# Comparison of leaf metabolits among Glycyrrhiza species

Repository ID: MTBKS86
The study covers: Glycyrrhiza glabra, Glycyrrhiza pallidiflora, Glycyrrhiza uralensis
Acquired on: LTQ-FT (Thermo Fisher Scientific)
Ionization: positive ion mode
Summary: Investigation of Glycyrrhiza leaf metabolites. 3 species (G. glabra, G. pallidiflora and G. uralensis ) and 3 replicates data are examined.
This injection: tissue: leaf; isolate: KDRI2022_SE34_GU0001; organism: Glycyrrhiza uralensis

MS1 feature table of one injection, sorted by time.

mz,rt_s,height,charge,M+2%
418.135,1943,2.0e4,1,-
441.173,1943,1.9e4,-,-
338.075,1944,2.7e4,-,-
298.078,1944,2.1e4,-,-
811.921,1944,1.9e4,-,-
449.108,1946,3.7e4,-,-
297.586,1946,2.7e4,2,-
308.574,1947,4.2e4,-,-
308.567,1947,3.3e4,2,-
298.085,1947,2.9e4,-,-
614.114,1947,2.1e4,2,-
614.631,1947,2.0e4,-,-
639.131,1947,1.7e4,-,-
337.573,1949,7.3e4,-,-
596.160,1949,6.8e4,-,-
297.577,1949,6.1e4,-,-
297.583,1949,4.8e4,2,-
911.220,1949,4.0e4,2,-
298.079,1949,4.0e4,-,-
287.055,1949,3.1e4,-,-
297.581,1949,3.0e4,-,-
1203.440,1949,2.5e4,1,-
436.218,1949,2.5e4,-,-
1227.272,1949,2.0e4,1,-
297.574,1949,2.0e4,-,-
440.192,1950,2.6e4,-,-
679.119,1950,2.2e4,1,-
841.351,1952,2.2e4,-,-
659.195,1955,1.8e4,-,-
311.995,1955,1.7e4,-,-
380.032,1957,5.9e4,-,-
609.256,1957,4.9e4,1,-
271.188,1957,3.3e4,-,-
379.039,1957,3.3e4,-,-
787.194,1957,3.2e4,-,-
469.354,1957,2.0e4,-,-
610.275,1957,1.7e4,-,-
1123.679,1958,8.9e4,1,23
622.271,1960,4.5e4,-,-
627.226,1960,3.3e4,-,-
